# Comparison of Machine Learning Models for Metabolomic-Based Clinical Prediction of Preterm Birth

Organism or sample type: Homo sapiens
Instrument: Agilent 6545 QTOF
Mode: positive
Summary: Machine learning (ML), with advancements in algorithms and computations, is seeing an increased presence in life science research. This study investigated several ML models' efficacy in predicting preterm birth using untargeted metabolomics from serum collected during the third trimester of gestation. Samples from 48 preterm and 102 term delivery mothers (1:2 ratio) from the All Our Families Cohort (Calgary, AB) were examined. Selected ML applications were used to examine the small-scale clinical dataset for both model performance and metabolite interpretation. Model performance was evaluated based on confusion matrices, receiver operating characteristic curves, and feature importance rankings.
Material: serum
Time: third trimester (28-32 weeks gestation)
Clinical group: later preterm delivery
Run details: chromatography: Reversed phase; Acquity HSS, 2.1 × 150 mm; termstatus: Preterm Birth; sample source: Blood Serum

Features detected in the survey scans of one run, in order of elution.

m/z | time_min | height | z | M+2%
242.070 | 8.42 | 2.6e3 | 2 | -
159.525 | 8.42 | 9.3e2 | - | -
114.502 | 8.42 | 8.9e2 | - | -
180.038 | 8.42 | 8.7e2 | - | -
340.023 | 8.42 | 8.3e2 | - | -
463.231 | 8.42 | 6.0e2 | - | -
275.161 | 8.42 | 3.2e3 | - | -
269.172 | 8.42 | 2.4e3 | 1 | -
137.523 | 8.42 | 1.2e3 | - | -
121.029 | 8.42 | 1.0e3 | - | -
544.404 | 8.42 | 7.5e2 | - | -
181.039 | 8.42 | 7.0e2 | - | -
251.127 | 8.44 | 8.2e2 | - | -
549.360 | 8.45 | 2.7e3 | 1 | -
255.099 | 8.45 | 1.3e3 | - | -
379.209 | 8.45 | 9.7e2 | - | -
500.378 | 8.46 | 1.0e3 | 1 | -
437.192 | 8.46 | 2.0e3 | 1 | -
454.282 | 8.46 | 8.8e2 | 2 | -
505.334 | 8.47 | 3.8e3 | - | -
417.247 | 8.47 | 6.0e2 | - | -
228.101 | 8.47 | 5.9e2 | - | -
343.208 | 8.48 | 6.8e2 | - | -
506.337 | 8.49 | 7.6e2 | - | -
333.203 | 8.50 | 3.2e3 | 1 | -
337.162 | 8.50 | 1.8e3 | 1 | -
561.360 | 8.50 | 1.6e3 | - | -
219.175 | 8.50 | 1.3e3 | - | -
489.302 | 8.51 | 1.7e3 | 1 | -
128.951 | 8.51 | 1.5e3 | - | -
461.308 | 8.52 | 4.2e3 | 1 | -
363.177 | 8.52 | 2.4e3 | 1 | -
387.235 | 8.52 | 7.0e2 | - | -
339.177 | 8.54 | 4.2e3 | 1 | -
231.136 | 8.54 | 2.4e3 | 1 | -
432.268 | 8.54 | 6.6e2 | - | -
106.065 | 8.54 | 6.0e2 | - | -
183.174 | 8.54 | 6.0e2 | - | -
121.088 | 8.55 | 4.8e3 | - | -
122.096 | 8.55 | 3.1e3 | - | -
306.207 | 8.55 | 1.1e3 | - | -
456.352 | 8.55 | 1.0e3 | - | -
305.208 | 8.56 | 3.0e3 | - | -
431.261 | 8.56 | 6.5e2 | - | -
483.255 | 8.56 | 6.3e2 | - | -
297.178 | 8.56 | 2.6e3 | 1 | -
491.299 | 8.57 | 6.6e2 | - | -
269.208 | 8.57 | 1.6e3 | - | -
475.287 | 8.58 | 6.5e2 | - | -
321.167 | 8.59 | 2.9e3 | 1 | -
335.182 | 8.59 | 1.7e3 | 1 | -
563.339 | 8.59 | 7.3e2 | - | -
96.961 | 8.59 | 7.1e2 | - | -
186.185 | 8.59 | 1.2e3 | - | -
519.313 | 8.59 | 7.3e2 | - | -
415.211 | 8.60 | 1.1e3 | 1 | -
417.282 | 8.60 | 4.3e3 | 1 | -
249.146 | 8.60 | 1.5e3 | - | -
315.156 | 8.60 | 9.0e2 | - | -
615.381 | 8.60 | 7.6e2 | - | -
265.572 | 8.60 | 5.8e2 | - | -
323.146 | 8.61 | 2.0e3 | - | -
286.143 | 8.62 | 1.3e3 | - | -
347.182 | 8.62 | 6.5e2 | - | -
333.166 | 8.62 | 4.1e3 | 1 | -
308.125 | 8.62 | 1.7e3 | 1 | -
451.164 | 8.63 | 1.6e3 | - | -
473.146 | 8.63 | 1.7e3 | - | -
297.065 | 8.63 | 6.0e2 | - | -
349.198 | 8.65 | 7.2e2 | - | -
348.989 | 8.65 | 2.5e3 | - | -
98.984 | 8.65 | 1.0e3 | - | -
352.983 | 8.65 | 8.3e2 | - | -
350.986 | 8.66 | 2.4e3 | - | -
329.005 | 8.66 | 1.2e3 | - | -
239.126 | 8.66 | 1.1e3 | - | -
317.135 | 8.66 | 8.3e2 | - | -
261.146 | 8.66 | 8.3e2 | - | -
405.260 | 8.66 | 6.4e2 | - | -
327.008 | 8.67 | 1.2e3 | - | -
417.224 | 8.67 | 9.0e2 | - | -
289.177 | 8.67 | 8.9e2 | - | -
447.273 | 8.67 | 8.8e2 | 2 | -
469.287 | 8.67 | 6.8e2 | - | -
255.195 | 8.68 | 1.9e3 | 1 | -
339.213 | 8.68 | 8.5e2 | - | -
221.151 | 8.68 | 3.8e3 | - | -
237.185 | 8.68 | 1.2e3 | - | -
425.261 | 8.68 | 1.2e3 | - | -
571.355 | 8.68 | 8.0e2 | 2 | -
373.255 | 8.69 | 1.5e3 | 1 | -
345.203 | 8.70 | 1.7e3 | 1 | -
184.591 | 8.70 | 7.7e2 | - | -
271.190 | 8.70 | 8.1e2 | - | -
257.175 | 8.71 | 1.0e3 | - | -
422.783 | 8.71 | 7.3e2 | - | -
200.106 | 8.71 | 6.5e2 | - | -
361.258 | 8.72 | 3.0e3 | 1 | -
343.247 | 8.72 | 2.7e3 | 1 | -
277.140 | 8.72 | 1.3e3 | - | -
304.299 | 8.73 | 7.1e2 | - | -
265.141 | 8.73 | 2.6e3 | - | -
293.136 | 8.73 | 1.4e3 | - | -
341.157 | 8.73 | 7.0e2 | - | -
235.167 | 8.74 | 2.0e3 | - | -
363.177 | 8.74 | 2.0e3 | 1 | -
179.106 | 8.74 | 1.3e3 | - | -
664.423 | 8.74 | 1.2e3 | - | -
324.216 | 8.74 | 6.8e2 | - | -
527.329 | 8.74 | 6.6e2 | - | -
400.770 | 8.74 | 6.3e2 | - | -
195.583 | 8.75 | 1.4e3 | 2 | -
188.071 | 8.76 | 1.5e3 | - | -
132.081 | 8.76 | 7.8e2 | - | -
263.156 | 8.77 | 1.4e3 | 1 | -
122.097 | 8.77 | 1.3e3 | - | -
403.248 | 8.77 | 1.3e3 | - | -
739.479 | 8.77 | 8.2e2 | - | -
237.146 | 8.79 | 1.9e3 | - | -
505.317 | 8.79 | 6.5e2 | 2 | -
224.604 | 8.80 | 5.9e2 | - | -
407.182 | 8.81 | 1.7e3 | 1 | -
313.164 | 8.81 | 1.6e3 | 1 | -
393.285 | 8.81 | 1.0e3 | - | -
369.226 | 8.81 | 9.2e2 | - | -
386.253 | 8.81 | 4.0e3 | 1 | -
351.216 | 8.81 | 2.1e3 | - | -
295.153 | 8.81 | 1.6e3 | 1 | -
221.117 | 8.81 | 8.0e2 | - | -
376.258 | 8.81 | 6.7e2 | - | -
616.461 | 8.81 | 6.6e2 | 1 | -
297.204 | 8.81 | 6.0e2 | - | -
468.308 | 8.83 | 6.7e2 | - | -
453.245 | 8.83 | 3.8e3 | 1 | -
163.586 | 8.83 | 2.2e3 | 2 | -
279.156 | 8.83 | 1.3e3 | - | -
431.262 | 8.83 | 1.2e3 | - | -
347.218 | 8.83 | 6.3e2 | - | -
690.498 | 8.83 | 6.1e2 | - | -
695.454 | 8.84 | 1.8e3 | 1 | -
381.234 | 8.84 | 1.3e3 | - | -
357.203 | 8.84 | 1.2e3 | 1 | -
331.141 | 8.84 | 9.1e2 | - | -
777.393 | 8.84 | 3.2e3 | 1 | -
432.250 | 8.85 | 1.2e3 | 1 | -
160.563 | 8.85 | 8.1e2 | - | -
317.232 | 8.85 | 6.0e2 | - | -
404.218 | 8.86 | 2.1e3 | - | -
795.359 | 8.86 | 1.5e3 | 1 | -
254.100 | 8.86 | 1.4e3 | 2 | -
425.148 | 8.86 | 7.7e2 | - | -
291.193 | 8.86 | 7.0e2 | - | -
299.221 | 8.86 | 6.3e2 | - | -
233.587 | 8.86 | 2.2e3 | 2 | -
234.149 | 8.86 | 1.3e3 | - | -
651.427 | 8.89 | 2.6e3 | 1 | -
274.180 | 8.91 | 1.2e3 | 1 | -
351.177 | 8.91 | 9.6e2 | - | -
646.472 | 8.91 | 8.1e2 | - | -
317.171 | 8.92 | 1.3e3 | - | -
449.213 | 8.92 | 9.7e2 | - | -
267.193 | 8.92 | 8.0e2 | - | -
247.167 | 8.92 | 3.6e3 | 1 | -
319.187 | 8.92 | 3.1e3 | 1 | -
296.162 | 8.92 | 2.3e3 | 1 | -
363.177 | 8.92 | 1.5e3 | - | -
267.157 | 8.92 | 9.7e2 | - | -
241.120 | 8.92 | 8.4e2 | - | -
375.214 | 8.92 | 6.0e2 | - | -
325.162 | 8.93 | 3.4e3 | - | -
251.198 | 8.93 | 2.1e3 | 1 | -
483.255 | 8.93 | 7.0e2 | - | -
285.107 | 8.93 | 1.7e3 | - | -
289.138 | 8.93 | 1.4e3 | - | -
602.446 | 8.93 | 1.2e3 | 1 | -
411.205 | 8.94 | 4.2e3 | 1 | -
569.329 | 8.94 | 3.1e3 | 1 | -
276.195 | 8.94 | 1.8e3 | 1 | -
197.085 | 8.94 | 1.2e3 | - | -
90.976 | 8.94 | 1.1e3 | - | -
353.193 | 8.94 | 9.2e2 | - | -
244.129 | 8.94 | 8.4e2 | - | -
243.090 | 8.94 | 6.4e2 | - | -
341.156 | 8.94 | 3.4e3 | 1 | -
226.952 | 8.94 | 1.6e3 | - | -
271.087 | 8.94 | 1.6e3 | - | -
238.111 | 8.94 | 1.5e3 | - | -
254.083 | 8.94 | 9.8e2 | - | -
295.111 | 8.94 | 9.4e2 | - | -
607.402 | 8.95 | 3.6e3 | 1 | -
278.209 | 8.95 | 1.3e3 | - | -
281.209 | 8.95 | 1.3e3 | - | -
297.110 | 8.95 | 1.1e3 | - | -
285.147 | 8.95 | 7.6e2 | - | -
203.103 | 8.95 | 7.1e2 | - | -
333.166 | 8.95 | 7.0e2 | - | -
299.081 | 8.96 | 2.6e3 | - | -
447.195 | 8.96 | 8.7e2 | - | -
420.258 | 8.96 | 1.2e3 | 1 | -
380.255 | 8.96 | 1.2e3 | - | -
241.178 | 8.97 | 3.1e3 | 1 | -
323.182 | 8.97 | 8.2e2 | - | -
297.146 | 8.97 | 6.9e2 | - | -
209.190 | 8.98 | 2.3e3 | 1 | -
191.179 | 8.98 | 1.1e3 | - | -
281.138 | 8.98 | 1.1e3 | - | -
520.321 | 8.98 | 9.3e2 | - | -
261.145 | 8.98 | 9.2e2 | - | -
395.230 | 8.98 | 9.1e2 | - | -
514.315 | 8.99 | 1.5e3 | - | -
91.054 | 8.99 | 6.3e2 | - | -
386.252 | 8.99 | 5.8e2 | - | -
119.086 | 9.00 | 2.8e3 | 1 | -
846.440 | 9.00 | 1.6e3 | 1 | -
188.144 | 9.00 | 1.5e3 | - | -
473.264 | 9.00 | 7.1e2 | 1 | -
494.253 | 9.00 | 2.4e3 | 1 | -
227.083 | 9.00 | 1.2e3 | 2 | -
517.843 | 9.00 | 6.6e2 | - | -
135.081 | 9.01 | 8.8e2 | - | -
285.203 | 9.01 | 6.7e2 | - | -
515.317 | 9.01 | 6.0e2 | - | -
558.420 | 9.02 | 1.3e3 | - | -
295.189 | 9.03 | 2.1e3 | 1 | -
490.289 | 9.03 | 1.5e3 | 1 | -
187.586 | 9.03 | 1.0e3 | - | -
498.810 | 9.03 | 6.9e2 | 2 | -
468.308 | 9.04 | 4.4e3 | 1 | -
253.631 | 9.04 | 1.2e3 | 2 | -
569.328 | 9.04 | 8.4e2 | - | -
255.193 | 9.04 | 7.0e2 | - | -
495.830 | 9.04 | 9.5e2 | - | -
498.307 | 9.05 | 1.2e3 | - | -
186.185 | 9.05 | 1.1e3 | - | -
160.957 | 9.05 | 7.3e2 | - | -
297.240 | 9.05 | 6.2e2 | - | -
224.143 | 9.07 | 4.4e3 | 1 | -
476.295 | 9.07 | 1.9e3 | 1 | -
473.817 | 9.07 | 1.0e3 | 2 | -
212.201 | 9.07 | 8.7e2 | - | -
600.375 | 9.07 | 5.9e2 | - | -
134.096 | 9.08 | 1.0e3 | - | -
239.163 | 9.08 | 6.7e2 | - | -
148.112 | 9.08 | 5.9e2 | - | -
122.097 | 9.08 | 3.1e3 | - | -
121.088 | 9.09 | 3.8e3 | - | -
183.175 | 9.09 | 5.9e2 | - | -
191.163 | 9.09 | 2.1e3 | - | -
476.796 | 9.09 | 7.5e2 | - | -
619.401 | 9.10 | 1.1e3 | - | -
279.193 | 9.10 | 1.6e3 | 1 | -
454.783 | 9.10 | 1.2e3 | 2 | -
239.143 | 9.10 | 7.1e2 | - | -
251.164 | 9.11 | 1.3e3 | - | -
275.161 | 9.11 | 7.8e2 | - | -
269.078 | 9.11 | 7.5e2 | - | -
219.137 | 9.11 | 5.8e2 | - | -
547.344 | 9.12 | 1.5e3 | 1 | -
452.306 | 9.12 | 5.9e2 | - | -
335.218 | 9.12 | 9.5e2 | - | -
473.146 | 9.13 | 2.7e3 | - | -
454.282 | 9.13 | 2.0e3 | - | -
514.394 | 9.13 | 1.2e3 | 1 | -
274.180 | 9.13 | 1.0e3 | - | -
265.572 | 9.13 | 7.4e2 | - | -
323.146 | 9.14 | 4.0e3 | 1 | -
451.804 | 9.14 | 1.2e3 | - | -
276.195 | 9.14 | 4.7e3 | 1 | -
307.224 | 9.14 | 2.2e3 | 1 | -
198.602 | 9.14 | 7.7e2 | - | -
329.208 | 9.15 | 1.1e3 | - | -
293.208 | 9.15 | 1.0e3 | - | -
495.127 | 9.15 | 6.4e2 | - | -
186.957 | 9.16 | 9.9e2 | - | -
432.268 | 9.16 | 2.6e3 | 1 | -
451.164 | 9.16 | 2.0e3 | - | -
411.198 | 9.16 | 1.7e3 | - | -
425.214 | 9.16 | 1.2e3 | - | -
335.161 | 9.17 | 3.5e3 | 1 | 10
540.304 | 9.17 | 1.1e3 | 1 | -
430.293 | 9.17 | 6.5e2 | - | -
518.323 | 9.18 | 2.9e3 | - | -
278.639 | 9.18 | 7.3e2 | - | -
255.156 | 9.18 | 6.0e2 | - | -
429.791 | 9.19 | 1.4e3 | - | -
432.770 | 9.19 | 1.1e3 | - | -
327.213 | 9.19 | 5.8e2 | - | -
540.247 | 9.20 | 1.0e3 | - | -
309.205 | 9.20 | 6.3e2 | - | -
495.190 | 9.21 | 3.9e3 | 1 | -
512.216 | 9.21 | 2.9e3 | 1 | -
324.142 | 9.21 | 1.6e3 | - | -
470.368 | 9.21 | 1.0e3 | 1 | -
290.639 | 9.21 | 6.1e2 | - | -
462.305 | 9.21 | 2.7e3 | 1 | -
542.323 | 9.21 | 2.3e3 | 1 | -
489.242 | 9.21 | 1.2e3 | - | -
483.226 | 9.21 | 1.2e3 | 1 | -
257.175 | 9.21 | 6.3e2 | - | -
332.279 | 9.21 | 6.0e2 | - | -
427.268 | 9.22 | 2.5e3 | 1 | -
365.172 | 9.22 | 1.3e3 | 1 | -
476.326 | 9.22 | 1.2e3 | - | -
235.167 | 9.22 | 1.0e3 | - | -
564.305 | 9.22 | 6.8e2 | - | -
242.117 | 9.23 | 3.5e3 | 2 | -
319.187 | 9.23 | 2.6e3 | 1 | -
797.521 | 9.23 | 9.1e2 | - | -
373.197 | 9.23 | 6.2e2 | - | -
498.190 | 9.23 | 8.3e2 | - | -
407.778 | 9.24 | 1.2e3 | - | -
722.464 | 9.24 | 7.5e2 | - | -
410.256 | 9.25 | 2.4e3 | 2 | -
593.367 | 9.25 | 9.9e2 | - | -
356.279 | 9.25 | 8.7e2 | - | -
397.255 | 9.25 | 1.6e3 | 1 | -
511.287 | 9.25 | 1.2e3 | 1 | -
408.279 | 9.25 | 6.1e2 | - | -
439.229 | 9.26 | 2.5e3 | 1 | -
317.172 | 9.26 | 5.9e2 | - | -
244.227 | 9.27 | 1.5e3 | - | -
191.179 | 9.28 | 8.5e2 | - | -
153.591 | 9.28 | 6.5e2 | - | -
475.374 | 9.28 | 6.0e2 | - | -
186.185 | 9.29 | 1.1e3 | - | -
272.258 | 9.29 | 7.7e2 | - | -
568.877 | 9.29 | 7.6e2 | 2 | -
385.765 | 9.29 | 6.5e2 | - | -
305.209 | 9.30 | 3.5e3 | 1 | -
277.141 | 9.30 | 7.6e2 | - | -
279.099 | 9.30 | 3.1e3 | 1 | -
753.495 | 9.30 | 1.9e3 | 1 | -
295.189 | 9.30 | 1.3e3 | - | -
313.200 | 9.30 | 7.0e2 | - | -
748.539 | 9.30 | 6.3e2 | - | -
388.243 | 9.31 | 2.3e3 | 1 | -
325.198 | 9.31 | 2.3e3 | 1 | -
571.856 | 9.31 | 6.9e2 | 2 | -
330.227 | 9.31 | 6.8e2 | - | -
388.744 | 9.33 | 1.0e3 | - | -
571.355 | 9.33 | 1.2e3 | - | -
546.864 | 9.34 | 1.0e3 | 2 | -
267.192 | 9.34 | 6.5e2 | - | -
674.503 | 9.34 | 6.1e2 | - | -
431.297 | 9.34 | 3.7e3 | 1 | -
679.459 | 9.34 | 3.5e3 | 1 | -
549.341 | 9.34 | 1.7e3 | - | -
383.167 | 9.34 | 9.6e2 | - | -
279.156 | 9.34 | 6.9e2 | - | -
261.183 | 9.35 | 6.0e2 | - | -
516.305 | 9.35 | 1.3e3 | 1 | -
494.323 | 9.36 | 4.6e3 | 1 | -
266.639 | 9.36 | 1.0e3 | 2 | -
321.203 | 9.36 | 8.1e2 | - | -
365.172 | 9.37 | 1.2e3 | - | -
709.470 | 9.37 | 3.6e3 | - | -
366.229 | 9.37 | 9.0e2 | - | -
527.329 | 9.38 | 2.2e3 | - | -
524.851 | 9.38 | 1.3e3 | - | -
704.514 | 9.38 | 9.7e2 | - | -
549.843 | 9.38 | 9.0e2 | 2 | -
335.161 | 9.39 | 3.6e3 | 1 | -
415.210 | 9.39 | 1.7e3 | 1 | -
511.287 | 9.39 | 1.2e3 | 1 | -
710.472 | 9.39 | 1.2e3 | - | -
353.229 | 9.40 | 2.2e3 | 1 | -
527.830 | 9.40 | 1.1e3 | 2 | -
231.159 | 9.41 | 1.1e3 | - | -
525.353 | 9.41 | 7.8e2 | 2 | -
170.097 | 9.41 | 1.4e3 | - | -
274.180 | 9.42 | 3.5e3 | - | -
343.187 | 9.42 | 6.6e2 | - | -
265.213 | 9.42 | 5.9e2 | - | -
439.229 | 9.43 | 2.5e3 | 1 | -
291.157 | 9.43 | 1.6e3 | 1 | -
439.265 | 9.43 | 9.8e2 | - | -
259.168 | 9.44 | 2.2e3 | 1 | -
360.148 | 9.44 | 7.7e2 | - | -
275.184 | 9.44 | 7.1e2 | - | -
231.174 | 9.44 | 7.0e2 | - | -
303.194 | 9.44 | 6.0e2 | - | -
161.096 | 9.44 | 4.4e3 | 1 | -
198.602 | 9.44 | 3.7e3 | 2 | -
366.164 | 9.44 | 2.9e3 | 1 | -
298.177 | 9.44 | 2.2e3 | - | -
401.174 | 9.44 | 2.2e3 | 1 | -
220.133 | 9.44 | 1.8e3 | - | -
329.208 | 9.44 | 1.5e3 | - | -
178.088 | 9.44 | 9.2e2 | - | -
573.364 | 9.44 | 9.1e2 | - | -
227.102 | 9.44 | 8.8e2 | 2 | -
228.101 | 9.44 | 7.9e2 | 2 | -
277.177 | 9.44 | 7.1e2 | - | -
483.255 | 9.44 | 7.0e2 | - | -
421.117 | 9.44 | 6.8e2 | - | -
336.195 | 9.45 | 2.2e3 | 2 | -
551.383 | 9.45 | 2.0e3 | 1 | -
217.159 | 9.45 | 1.5e3 | - | -
234.185 | 9.45 | 8.4e2 | - | -
57.069 | 9.45 | 7.1e2 | - | -
